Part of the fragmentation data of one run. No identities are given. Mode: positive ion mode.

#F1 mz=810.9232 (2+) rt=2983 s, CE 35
peak_mz: 665.7757; 666.5419; 679.7984; 680.4672; 722.6536; 727.6255; 736.5403; 737.3691; 788.1027; 793.1652; 801.6331; 994.3979; 1065.4512; 1066.4880; 1164.5521; 1165.6028; 1221.4688; 1222.4382
height: 6; 7; 29; 29; 13; 4; 100; 10; 20; 6; 4; 4; 7; 4; 18; 10; 7; 3

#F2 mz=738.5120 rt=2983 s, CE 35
peak_mz: 597.3937
height: 100

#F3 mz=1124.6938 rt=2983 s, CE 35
peak_mz: 995.6185; 1038.6450; 1065.8640; 1066.6398; 1067.7224; 1096.5747; 1105.9141; 1106.6272
height: 7; 4; 26; 100; 3; 4; 5; 28

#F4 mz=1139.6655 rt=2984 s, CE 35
peak_mz: 1010.4983; 1081.5256; 1082.6477; 1121.5682
height: 4; 100; 4; 36

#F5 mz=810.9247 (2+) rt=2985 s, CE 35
peak_mz: 666.0248; 679.8282; 680.4449; 722.6035; 727.7609; 736.5607; 737.4592; 788.2111; 792.8161; 793.5942; 994.4415; 1065.4772; 1066.6174; 1164.5452; 1165.5773; 1221.4834; 1222.5569
height: 13; 25; 25; 13; 6; 100; 9; 17; 3; 5; 4; 10; 4; 16; 9; 6; 5

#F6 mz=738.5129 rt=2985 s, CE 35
peak_mz: 597.4047
height: 100

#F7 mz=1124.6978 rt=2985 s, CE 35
peak_mz: 995.0889; 995.7239; 1038.6099; 1066.5052; 1067.6287; 1096.5613; 1106.6359
height: 4; 4; 4; 100; 4; 4; 21

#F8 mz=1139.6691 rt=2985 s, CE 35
peak_mz: 1010.5466; 1081.5747; 1121.5620
height: 4; 100; 37

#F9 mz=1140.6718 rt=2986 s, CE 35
peak_mz: 1081.6614; 1082.5996; 1112.5671; 1121.7246; 1122.5934
height: 27; 100; 4; 8; 42

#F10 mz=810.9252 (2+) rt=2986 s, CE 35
peak_mz: 308.1351; 665.8361; 666.5977; 679.7816; 680.4479; 722.5506; 736.3759; 737.0472; 788.0481; 789.0637; 793.4897; 994.3976; 1065.4657; 1164.4371; 1165.5389; 1221.5114; 1222.4664; 1223.5432
height: 5; 15; 9; 45; 38; 21; 100; 68; 34; 6; 18; 6; 11; 25; 15; 10; 8; 5

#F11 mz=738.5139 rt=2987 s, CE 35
peak_mz: 597.3945
height: 100

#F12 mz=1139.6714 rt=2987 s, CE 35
peak_mz: 1010.6101; 1081.5782; 1082.5212; 1121.5498
height: 4; 100; 4; 39

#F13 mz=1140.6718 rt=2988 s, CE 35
peak_mz: 1010.5450; 1011.5948; 1054.5071; 1081.5892; 1082.5840; 1112.7063; 1121.5974; 1122.5906
height: 3; 4; 3; 68; 100; 3; 26; 42

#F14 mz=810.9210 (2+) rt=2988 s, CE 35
peak_mz: 665.8505; 666.5036; 679.8287; 680.4997; 722.3580; 723.0926; 727.6636; 736.5153; 737.3719; 788.0506; 793.1849; 793.9833; 1065.4470; 1066.4006; 1164.5332; 1165.5272; 1221.4930; 1222.5632
height: 11; 7; 28; 22; 6; 5; 4; 100; 10; 15; 7; 4; 8; 4; 14; 8; 8; 5

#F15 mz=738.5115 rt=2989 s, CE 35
peak_mz: 597.3790
height: 100

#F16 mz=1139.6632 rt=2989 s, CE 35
peak_mz: 1010.5723; 1081.5618; 1121.5574
height: 5; 100; 37

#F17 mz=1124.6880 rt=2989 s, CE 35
peak_mz: 995.5742; 1038.6960; 1065.7834; 1066.6179; 1067.5389; 1096.6248; 1105.7493; 1106.6118
height: 8; 4; 29; 100; 4; 4; 5; 28

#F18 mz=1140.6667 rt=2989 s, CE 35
peak_mz: 1011.5785; 1081.8588; 1082.6417; 1112.6018; 1122.5367
height: 4; 21; 100; 4; 48

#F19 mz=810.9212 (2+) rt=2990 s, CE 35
peak_mz: 308.3044; 665.8588; 666.5076; 680.0241; 681.0174; 722.6054; 727.6594; 736.3815; 737.0991; 787.9960; 793.1823; 801.6005; 1065.4365; 1066.4600; 1164.4365; 1165.5051; 1221.5365; 1222.5737
height: 5; 13; 8; 66; 7; 18; 8; 100; 66; 19; 8; 6; 12; 7; 22; 15; 10; 5

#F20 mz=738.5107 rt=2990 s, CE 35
peak_mz: 597.3925
height: 100

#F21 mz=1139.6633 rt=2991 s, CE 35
peak_mz: 1010.5391; 1081.5262; 1082.5093; 1121.5663
height: 5; 100; 4; 38

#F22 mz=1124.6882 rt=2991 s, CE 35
peak_mz: 994.5562; 995.6194; 1038.5542; 1065.7274; 1066.6160; 1096.6259; 1105.8351; 1106.6685
height: 6; 8; 4; 66; 100; 4; 16; 25

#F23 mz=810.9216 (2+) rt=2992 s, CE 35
peak_mz: 665.8293; 666.5253; 680.0059; 680.9034; 722.6509; 727.7169; 736.5227; 737.3798; 787.8368; 788.5172; 793.3260; 994.4905; 1065.4629; 1066.5048; 1164.4861; 1165.5308; 1221.5038
height: 8; 7; 48; 7; 16; 5; 100; 10; 11; 6; 10; 5; 7; 4; 16; 10; 8

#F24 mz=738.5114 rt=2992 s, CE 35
peak_mz: 597.5143
height: 100

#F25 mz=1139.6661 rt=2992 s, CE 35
peak_mz: 1010.4717; 1053.5951; 1081.5397; 1082.5532; 1121.6042
height: 5; 3; 100; 3; 37

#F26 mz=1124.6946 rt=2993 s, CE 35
peak_mz: 994.5601; 995.5844; 1038.5623; 1065.5750; 1066.5831; 1067.5890; 1096.6096; 1105.7194; 1106.6543
height: 3; 9; 3; 44; 100; 4; 3; 12; 26

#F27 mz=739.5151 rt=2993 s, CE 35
peak_mz: 598.3487
height: 100

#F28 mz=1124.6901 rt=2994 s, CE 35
peak_mz: 995.6533; 1038.6023; 1065.7936; 1066.6199; 1067.4834; 1096.6466; 1105.7202; 1106.6195
height: 7; 4; 29; 100; 4; 4; 6; 29

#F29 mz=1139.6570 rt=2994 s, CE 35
peak_mz: 1010.5015; 1053.5198; 1081.5452; 1121.5791
height: 4; 3; 100; 37

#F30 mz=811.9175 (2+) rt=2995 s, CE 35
peak_mz: 666.1116; 667.0491; 680.1437; 680.9455; 723.4322; 728.5407; 737.1432; 737.9431; 788.9778; 793.9177; 802.6494; 1066.4641; 1067.4814; 1164.4949; 1165.5273; 1166.5599; 1222.5244; 1223.5002
height: 5; 10; 20; 38; 11; 5; 100; 20; 25; 9; 4; 4; 4; 5; 11; 13; 4; 7

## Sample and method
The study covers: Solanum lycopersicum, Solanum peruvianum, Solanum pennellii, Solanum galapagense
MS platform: LTQ-FT (Thermo Fisher Scientific)
This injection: organism: Solanum galapagense; cultivar: LA1408; tissue: fruit
Study: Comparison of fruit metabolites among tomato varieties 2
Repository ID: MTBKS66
